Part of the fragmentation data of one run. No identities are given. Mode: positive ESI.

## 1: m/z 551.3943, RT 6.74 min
Peak m/z	int (%)
104.1049	13
134.0980	7
149.0076	10
171.8773	10
184.0708	100
206.1237	15
206.9750	12
207.0575	8
218.1359	8
243.1464	8
264.2645	10
313.2613	7
337.2062	19
366.7186	9
369.3359	15
370.2705	7
374.2568	86
374.7736	14
375.2585	17
495.2410	8
516.2980	8
548.3788	17

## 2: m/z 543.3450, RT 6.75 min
Peak m/z	int (%)
90.9759	6
104.1047	6
146.9822	6
151.9922	11
254.1667	7
287.2487	6
289.1357	6
317.1765	11
335.2077	10
358.8568	6
371.2633	8
374.3788	10
377.0116	8
487.2701	17
488.2254	6
499.3174	7
508.7992	9
527.5146	8
540.4256	8
540.5265	19
540.5624	8
543.3516	100

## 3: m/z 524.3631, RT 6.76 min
Peak m/z	int (%)
86.0996	3
104.1091	3
124.9990	5
184.0714	100
185.0737	8
341.3065	10
343.3085	2
506.3520	2
521.3802	3
522.3515	6
522.3904	3
524.3688	41

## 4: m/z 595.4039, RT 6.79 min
Peak m/z	int (%)
133.0751	10
133.9708	7
236.2302	7
281.0212	9
283.0019	7
299.1295	8
317.1791	40
318.1826	13
335.1890	100
336.1894	8
337.1876	10
339.1837	7
339.2978	11
354.3073	8
431.2193	8
445.1180	7
445.2147	9
482.3808	7
551.2780	9
556.4009	9
577.3617	7
592.3884	7

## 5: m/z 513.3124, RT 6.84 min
Peak m/z	int (%)
109.0991	6
142.0266	26
148.0495	4
155.0140	7
158.1398	7
173.0179	6
184.0728	7
247.0543	4
338.2854	4
339.2925	20
340.2857	4
341.3042	100
342.3032	22
369.3471	27
370.3571	19
379.3364	5
477.2925	13
478.3016	4
495.3135	5
510.3816	9
510.4186	6
511.3675	5

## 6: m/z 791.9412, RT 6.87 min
Peak m/z	int (%)
126.0563	54
144.0678	12
168.0635	34
184.0695	31
186.0744	59
204.0856	100
225.0760	9
264.2705	14
265.2554	17
366.1367	37
367.1667	9
512.1901	13
526.4853	20
527.4753	11
528.1995	18
544.4998	25
545.4984	14
638.3735	8
706.5483	19
715.2640	11
789.6865	8
790.4031	16

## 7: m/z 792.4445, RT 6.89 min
Peak m/z	int (%)
126.0552	16
138.0531	19
144.0644	13
168.0660	20
184.0752	26
186.0758	13
187.0789	7
204.0872	100
264.2710	13
282.2794	8
366.1351	22
436.9977	6
527.4910	6
544.4996	13
612.7047	8
679.2603	7
760.6066	7
788.6089	8
789.4172	6
789.6146	8
789.6931	7
790.3490	8

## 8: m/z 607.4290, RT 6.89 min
Peak m/z	int (%)
97.0988	8
107.0858	8
127.0621	7
131.0314	7
165.0900	100
167.9772	8
267.9284	8
273.0059	7
291.1701	9
339.9620	7
341.1157	9
391.3148	7
431.3850	56
432.3891	13
458.9508	8
472.2209	7
490.2180	7
519.8267	7
546.3505	8
547.3834	9
604.4352	19
605.3735	10

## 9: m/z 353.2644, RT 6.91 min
Peak m/z	int (%)
85.1061	6
91.0572	7
114.0239	8
135.0814	7
136.0435	8
163.1300	9
174.0755	6
176.1469	7
190.0326	8
220.0280	7
247.8186	7
292.2772	7
304.1373	7
321.7473	6
330.7514	6
331.3004	13
336.3199	6
343.1024	7
351.1152	7
351.2819	5
353.2608	100

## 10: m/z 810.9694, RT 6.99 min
Peak m/z	int (%)
124.9988	10
126.0526	18
138.0530	9
168.0665	11
184.0703	29
185.0752	13
186.0752	11
204.0859	62
205.0937	11
236.2256	9
264.2274	14
264.2662	100
265.2707	27
282.2826	14
366.1442	18
512.2205	9
630.6181	16
631.6344	17
792.6713	46
793.6749	12
807.6531	31
809.4285	9

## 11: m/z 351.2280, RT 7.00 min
Peak m/z	int (%)
91.0596	13
97.0271	6
97.9719	8
104.0344	8
107.0867	5
184.0710	4
203.0141	7
227.0681	6
247.1701	7
269.0653	6
277.0934	4
292.1524	7
313.2687	6
331.2165	8
331.2508	5
332.6561	8
335.9557	7
349.2677	15
351.2306	100

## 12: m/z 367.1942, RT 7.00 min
Peak m/z	int (%)
109.0989	7
132.0417	9
136.0492	14
136.1193	7
147.1117	8
149.0251	6
159.1147	10
175.1509	6
186.0994	8
223.0995	6
227.0573	5
229.0504	5
277.2147	14
286.9876	7
307.1280	6
325.1754	5
347.2628	6
365.1034	7
365.1347	15
365.2434	6
367.1921	100

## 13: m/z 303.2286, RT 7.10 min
Peak m/z	int (%)
93.0693	93
95.0887	46
121.1022	48
131.0703	46
133.0988	78
139.0777	61
143.0886	46
143.1711	83
175.1096	63
175.1440	74
177.1676	63
179.1058	76
188.1092	50
209.0428	56
217.1580	100
235.0640	59
235.1630	59
269.2289	72
284.7539	87
287.2372	78
292.1880	52
293.7523	72

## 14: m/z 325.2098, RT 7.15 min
Peak m/z	int (%)
83.0928	10
95.0877	6
109.1030	14
123.1196	6
135.0534	10
135.1109	7
139.1464	7
149.1305	7
154.1371	11
163.0386	5
184.1179	9
219.2101	8
245.1013	7
246.2212	12
249.0916	6
263.2310	13
264.2853	10
283.2187	7
285.2679	10
309.2608	6
323.2264	11
325.2105	100

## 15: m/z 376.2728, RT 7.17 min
Peak m/z	int (%)
111.1184	10
112.0280	15
130.9814	12
150.0127	15
167.0222	16
182.0441	11
190.0224	11
255.0665	11
265.2489	34
268.2972	10
311.2871	11
315.1476	15
335.1704	38
336.1585	15
337.2007	30
339.2234	51
341.1649	11
353.1722	12
356.8110	12
358.2330	22
368.1291	18
376.2683	100

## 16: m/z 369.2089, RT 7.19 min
Peak m/z	int (%)
86.0605	80
103.0839	42
123.1216	84
137.1322	69
163.1519	73
165.1670	60
190.1035	53
198.1380	71
215.0583	64
245.2181	44
250.8576	49
283.2510	51
312.1364	100
314.3258	49
325.2057	42
326.2742	76
338.2999	42
340.2031	71
343.2029	53
355.2808	42
367.1641	60
367.2331	51

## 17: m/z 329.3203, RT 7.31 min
Peak m/z	int (%)
83.0879	30
84.0816	40
101.0486	25
118.9208	26
147.0817	27
149.0608	27
153.0695	35
218.9076	36
247.2394	19
254.9992	22
258.1042	29
258.8608	24
265.2521	24
268.8664	25
308.8977	23
311.2733	26
311.3083	30
329.3203	100

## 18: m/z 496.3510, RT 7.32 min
Peak m/z	int (%)
75.0478	10
98.9840	12
102.0617	6
104.1048	6
105.1106	6
142.0266	6
155.0117	20
184.0713	33
194.1163	8
231.0384	6
234.1534	6
237.1130	10
258.1103	6
322.3431	48
341.3008	12
345.2546	6
421.3046	7
453.3338	27
476.3604	10
478.3679	13
493.4833	6
494.3641	100

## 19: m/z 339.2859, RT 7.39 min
Peak m/z	int (%)
81.0727	2
83.0471	1
99.0817	2
114.8450	2
115.0783	2
143.0657	1
185.1570	3
211.2123	2
213.1639	2
216.0804	2
227.2009	2
241.2239	2
245.2182	2
265.2513	2
292.0665	2
321.3115	4
322.3192	3
333.2771	2
337.1056	27
337.2798	4
337.7856	2
339.2856	100

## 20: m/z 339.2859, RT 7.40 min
Peak m/z	int (%)
85.1030	8
97.0661	8
97.1052	6
109.0989	3
113.0872	5
121.1030	5
149.1329	5
151.1392	3
153.1235	3
154.9554	4
167.1481	4
181.1599	5
195.1698	5
209.1927	3
227.1947	4
303.3003	5
320.1410	4
321.3109	7
329.1560	5
337.1021	34
337.2711	5
339.2878	100

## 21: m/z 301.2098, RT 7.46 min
Peak m/z	int (%)
85.1089	1
86.0682	1
87.0436	1
89.0610	1
110.0977	1
123.1126	1
203.1839	1
220.1405	1
239.2338	1
240.2385	4
241.2419	1
257.2444	1
258.2501	13
259.2515	4
276.2583	5
277.2608	1
284.2888	1
299.2761	1
301.2102	100

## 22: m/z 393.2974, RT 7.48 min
Peak m/z	int (%)
87.0036	6
130.9988	10
133.0855	6
151.0052	7
173.0083	5
176.9991	5
198.9994	5
205.0362	6
220.9446	6
228.0700	7
242.0641	5
259.0914	6
312.1678	8
331.1830	8
346.2389	6
347.2128	5
349.1823	12
350.9945	5
354.2039	5
367.1985	12
391.3320	8
393.2990	100

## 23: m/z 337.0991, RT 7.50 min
Peak m/z	int (%)
111.1238	93
144.9943	56
166.0604	49
189.1320	59
200.0785	63
238.1930	59
252.1598	78
275.2542	51
277.0985	54
295.1880	49
303.2447	66
314.1518	56
322.2857	54
331.2204	100
335.1479	46

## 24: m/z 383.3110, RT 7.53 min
Peak m/z	int (%)
97.0677	7
116.0692	16
131.0842	10
150.1115	10
161.1325	8
175.1424	12
197.0110	8
197.0545	10
206.0177	7
208.0169	9
247.9320	8
269.2706	9
294.3081	8
301.2743	10
324.3399	9
325.3341	8
338.2928	12
341.1107	8
356.3484	10
359.1783	12
381.2212	11
383.3124	100

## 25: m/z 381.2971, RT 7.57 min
Peak m/z	int (%)
144.9947	4
155.0363	4
157.0046	6
174.9894	5
176.9848	6
183.0416	5
186.9882	4
187.0029	4
189.0038	9
191.0042	6
205.0152	4
239.1841	4
338.3409	16
339.1726	13
341.1777	9
357.1372	4
357.1927	22
358.1956	11
359.1891	7
379.3240	6
379.3624	4
381.2979	100

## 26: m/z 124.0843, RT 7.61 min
Peak m/z	int (%)
110.9559	5
124.0860	100

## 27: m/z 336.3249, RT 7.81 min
Peak m/z	int (%)
83.0879	39
95.0833	18
97.0986	31
99.1173	19
109.1020	25
114.0907	34
130.0818	18
133.0995	24
135.0809	25
137.1356	23
142.1256	24
153.0089	20
192.1841	20
198.9982	18
224.2001	19
255.2450	18
290.1828	28
301.2886	26
319.2743	38
319.3042	28
321.3130	21
336.3214	100

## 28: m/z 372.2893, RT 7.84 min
Peak m/z	int (%)
81.0718	6
82.0726	4
85.0263	4
86.9842	4
89.0511	7
93.0676	4
95.0819	4
97.1029	4
111.0186	4
146.1043	4
151.1465	5
241.0533	5
254.2092	4
268.3001	14
278.2225	4
282.2666	5
326.2855	8
353.2805	4
354.9693	4
355.2722	6
370.2928	6
372.2922	100

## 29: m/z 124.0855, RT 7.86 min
Peak m/z	int (%)
115.9515	4
116.1481	4
116.9704	5
124.0864	100

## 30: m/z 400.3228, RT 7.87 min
Peak m/z	int (%)
76.0243	8
86.0331	6
87.0256	8
213.0948	6
257.1010	5
262.9146	5
264.8958	5
287.1193	8
296.3233	19
306.9611	10
326.2082	6
333.1826	6
336.1742	7
337.2978	6
340.3166	6
341.2795	5
353.1873	6
354.3140	10
377.9625	6
383.2992	6
398.4325	6
400.3286	100

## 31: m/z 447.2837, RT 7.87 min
Peak m/z	int (%)
83.0862	7
134.1038	7
177.0455	6
187.0017	14
187.0378	53
188.0329	9
188.9143	6
226.9455	5
246.9167	6
257.2445	8
320.8655	7
333.0952	7
369.2469	9
378.4017	7
395.2515	9
413.2872	6
440.1261	5
444.2609	7
444.3303	5
445.2495	11
445.3563	10
447.2825	100

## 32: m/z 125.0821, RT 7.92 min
Peak m/z	int (%)
83.0616	25
112.9520	22
115.9649	33
125.0820	100

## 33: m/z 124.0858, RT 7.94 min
Peak m/z	int (%)
83.0595	4
106.0302	5
124.0856	100

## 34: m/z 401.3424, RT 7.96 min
Peak m/z	int (%)
83.0904	83
89.0410	36
97.0992	78
119.0835	35
136.0400	39
137.0634	46
144.0767	55
183.1193	36
207.2027	35
224.0623	33
265.9391	33
268.1402	35
296.3420	58
311.2675	51
329.1921	39
337.3281	35
355.3238	35
368.2310	43
377.2538	51
378.0019	43
399.2237	41
399.3075	100

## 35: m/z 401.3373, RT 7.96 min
Peak m/z	int (%)
81.0732	9
105.0011	14
115.9648	27
133.9736	14
135.1134	11
143.0818	12
151.9842	11
152.1525	12
163.1156	9
187.1119	11
189.0147	9
296.3213	16
298.1735	9
352.3890	11
354.3206	9
367.9809	14
368.9883	12
377.9995	11
383.3121	15
399.2362	18
399.3060	20
401.3399	100

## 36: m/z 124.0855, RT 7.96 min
Peak m/z	int (%)
101.9504	5
108.0553	6
116.9713	12
124.0876	100

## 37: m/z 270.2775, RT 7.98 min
Peak m/z	int (%)
83.0848	4
84.0782	5
110.1051	6
149.1277	4
182.1230	5
224.2358	5
252.0858	5
252.2687	4
266.8714	4
270.2746	100

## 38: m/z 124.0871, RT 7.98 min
Peak m/z	int (%)
83.0634	13
107.0614	5
124.0859	100

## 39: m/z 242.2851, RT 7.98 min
Peak m/z	int (%)
81.0699	31
85.1044	100
89.0220	52
155.9702	30
156.0552	38
178.9596	26
201.1142	46
202.9036	26
204.0294	44
207.0193	28
226.1645	39

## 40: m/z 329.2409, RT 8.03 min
Peak m/z	int (%)
83.0864	3
84.0663	4
85.1038	5
90.9763	4
109.0996	6
123.1142	3
126.1347	5
149.0587	3
173.0644	5
180.1869	4
181.1909	5
230.0252	3
263.7791	3
283.3000	4
286.0043	5
286.2805	14
287.2923	5
304.2938	19
308.8893	3
310.3098	4
327.1791	4
329.2399	100

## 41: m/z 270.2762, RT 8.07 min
Peak m/z	int (%)
110.0736	12
148.0868	9
158.0877	10
196.9720	8
210.9853	9
233.0633	6
241.1164	6
252.2625	12
270.2773	100

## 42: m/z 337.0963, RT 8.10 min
Peak m/z	int (%)
115.0482	18
125.0128	18
151.0717	24
169.0447	15
186.1849	28
218.8591	18
263.2071	16
266.1295	14
268.1100	15
268.2289	19
273.1940	25
286.1159	20
298.3062	100
326.9085	19
335.1819	17
335.2919	13
335.3177	36

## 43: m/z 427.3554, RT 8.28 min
Peak m/z	int (%)
83.0887	8
97.0981	9
138.1287	4
143.0746	4
149.1326	4
155.0819	5
175.1098	4
176.1256	5
179.0927	4
189.1247	4
211.1422	4
215.1451	4
237.1596	3
247.2114	4
271.2035	4
293.2287	4
322.3382	3
326.3619	4
380.3870	3
409.3493	4
425.3255	4
427.3563	100

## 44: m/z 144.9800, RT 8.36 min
Peak m/z	int (%)
86.0546	6
99.0645	4
121.9650	100
123.9612	12
131.9669	3
144.9806	24

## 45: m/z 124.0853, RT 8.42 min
Peak m/z	int (%)
83.0165	2
83.0648	2
84.0598	3
84.0854	2
124.0862	100

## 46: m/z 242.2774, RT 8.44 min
Peak m/z	int (%)
151.9857	3
159.0932	4
173.0094	4
184.8889	4
199.9945	3
223.0917	3
229.1805	3
238.8727	3
242.2808	100

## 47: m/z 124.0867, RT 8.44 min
Peak m/z	int (%)
115.9592	2
124.0870	100

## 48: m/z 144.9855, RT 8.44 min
Peak m/z	int (%)
117.9787	4
121.9651	100
122.1031	5
122.9723	8
123.9604	4
131.9615	20
133.9733	5

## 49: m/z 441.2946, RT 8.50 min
Peak m/z	int (%)
81.0699	3
85.1006	3
107.9637	3
120.0815	3
132.9768	2
175.1440	3
189.0258	3
195.0045	3
217.1166	3
221.1552	3
236.9985	4
238.1176	3
315.1487	2
341.3105	5
346.1810	3
378.9791	3
416.0067	4
417.2974	3
425.4633	3
438.9217	3
439.2580	4
441.2963	100

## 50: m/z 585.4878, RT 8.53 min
Peak m/z	int (%)
121.0665	8
135.0908	9
190.8924	10
199.1137	8
206.0788	10
227.1222	8
240.1294	11
246.9218	8
285.2395	10
299.1353	100
300.1444	32
354.2018	9
384.3073	9
415.2106	7
419.3343	9
558.0215	9
582.2604	8
582.5784	11
583.2638	20
583.4103	9
583.8430	12
585.4857	91

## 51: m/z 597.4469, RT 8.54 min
Peak m/z	int (%)
115.9641	10
210.1217	7
212.2063	7
236.2377	9
245.2257	7
264.2726	13
284.8139	7
285.2530	10
310.9700	8
319.2223	9
358.2571	7
361.1708	8
398.3114	9
422.0873	7
427.2141	7
478.0590	7
576.5624	11
577.5662	7
580.5576	7
595.2679	12
595.8757	7
597.4457	100

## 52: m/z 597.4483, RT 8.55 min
Peak m/z	int (%)
83.0863	8
87.0453	9
131.0851	8
175.1371	8
254.1207	12
264.2682	13
265.2673	9
310.3282	7
311.3030	8
313.2736	16
317.2225	19
321.2505	10
322.1900	7
367.2433	13
401.2902	11
403.3104	8
409.1630	9
426.2906	7
575.6882	8
576.5909	15
595.3833	7
597.4473	100

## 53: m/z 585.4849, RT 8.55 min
Peak m/z	int (%)
90.9752	10
196.1152	8
197.0271	8
212.1288	13
228.9776	8
271.1478	8
273.2690	9
284.2638	12
297.1234	10
299.1362	100
300.1416	14
301.1448	13
303.2156	10
427.3073	7
446.1759	8
455.1796	8
497.7772	11
549.2435	10
575.3420	9
582.3617	13
583.2857	10
583.3843	9

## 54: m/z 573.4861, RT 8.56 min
Peak m/z	int (%)
101.0686	5
143.1107	7
163.1446	7
189.1674	6
217.1799	5
259.2023	7
264.2663	7
271.1231	6
282.2741	10
298.3343	6
315.2615	5
323.2614	5
507.4739	6
542.3311	5
559.4813	6
570.4792	6
570.7352	11
571.3842	7
571.4313	6
571.4882	8
571.7272	5
573.4910	100

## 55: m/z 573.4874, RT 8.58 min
Peak m/z	int (%)
79.0573	8
120.0894	8
155.0798	8
158.9563	8
201.9736	8
248.9310	13
282.2780	13
298.3004	8
315.3000	9
319.0605	8
324.1813	10
335.0254	10
345.2823	15
446.3119	7
541.4803	9
557.3335	8
570.7199	37
571.0447	27
571.2706	9
571.3936	18
571.4935	8
573.4817	100

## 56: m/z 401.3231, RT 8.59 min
Peak m/z	int (%)
87.0292	16
147.1200	19
204.9718	14
220.1097	14
244.0824	14
284.8001	17
287.2019	16
296.3306	75
297.2588	20
297.3383	15
312.2762	17
321.9350	29
335.1137	24
336.2153	15
354.2512	15
356.3221	16
367.9995	15
378.0047	29
379.7668	18
384.3048	17
399.3103	100
401.3217	33

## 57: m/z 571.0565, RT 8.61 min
Peak m/z	int (%)
86.0959	11
133.0796	11
143.0836	15
148.9561	11
175.1468	11
182.1879	11
226.2538	13
263.0413	20
284.2893	11
313.2744	15
322.1970	17
344.3279	13
345.2674	24
384.3082	11
399.2695	12
518.2170	11
527.2796	11
550.8411	11
568.4089	26
568.5718	23
569.4998	20
571.0562	100

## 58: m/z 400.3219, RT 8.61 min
Peak m/z	int (%)
81.0722	7
83.0876	10
86.9919	11
95.0850	8
116.9779	8
118.0470	9
121.0991	8
135.9694	12
144.1043	7
149.0426	8
233.2251	7
285.8048	7
296.3278	39
297.3331	9
354.3209	8
361.3011	7
368.0032	15
370.0110	10
378.0110	11
381.3557	7
398.3198	14
400.3240	100

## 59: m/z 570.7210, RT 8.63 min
Peak m/z	int (%)
80.9540	12
147.0083	15
153.0509	17
175.1341	12
251.2556	11
268.9368	12
280.1033	12
280.2605	14
282.2830	20
284.2887	19
298.2874	14
300.2844	12
311.2907	12
311.3083	15
312.3279	14
345.2737	12
347.3017	11
414.2332	12
567.8946	13
568.3658	18
568.5610	39
570.7167	100

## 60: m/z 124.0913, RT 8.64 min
Peak m/z	int (%)
83.0628	73
119.9622	70
121.0377	100

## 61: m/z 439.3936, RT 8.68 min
Peak m/z	int (%)
93.0706	55
95.0840	84
107.0839	68
121.1028	55
147.1110	53
149.1295	63
163.1457	68
182.8824	63
207.1699	100
212.1476	53
215.1775	76
229.0449	66
236.9900	53
247.1663	100
283.1781	53
284.8183	71
301.2387	63
316.1493	55
342.2990	55
394.2672	63
397.0300	63
439.3873	82

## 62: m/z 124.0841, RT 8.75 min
Peak m/z	int (%)
83.0600	2
95.0518	1
116.9715	3
124.0869	100

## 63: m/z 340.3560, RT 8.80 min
Peak m/z	int (%)
81.0741	4
83.0864	4
102.0911	4
172.1695	4
188.9978	4
191.1806	6
198.0300	4
205.0390	5
233.8939	4
317.2351	4
334.3555	10
338.1053	4
338.3450	11
340.3543	100

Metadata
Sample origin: Homo sapiens
MS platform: impact
Study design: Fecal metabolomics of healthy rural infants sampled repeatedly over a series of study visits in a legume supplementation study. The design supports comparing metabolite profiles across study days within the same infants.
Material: feces
Method: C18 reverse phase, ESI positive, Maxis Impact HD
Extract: ethanol-water (9:1)
Clinical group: healthy
Time: day 18
Data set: Malawi Legume Study
Accession: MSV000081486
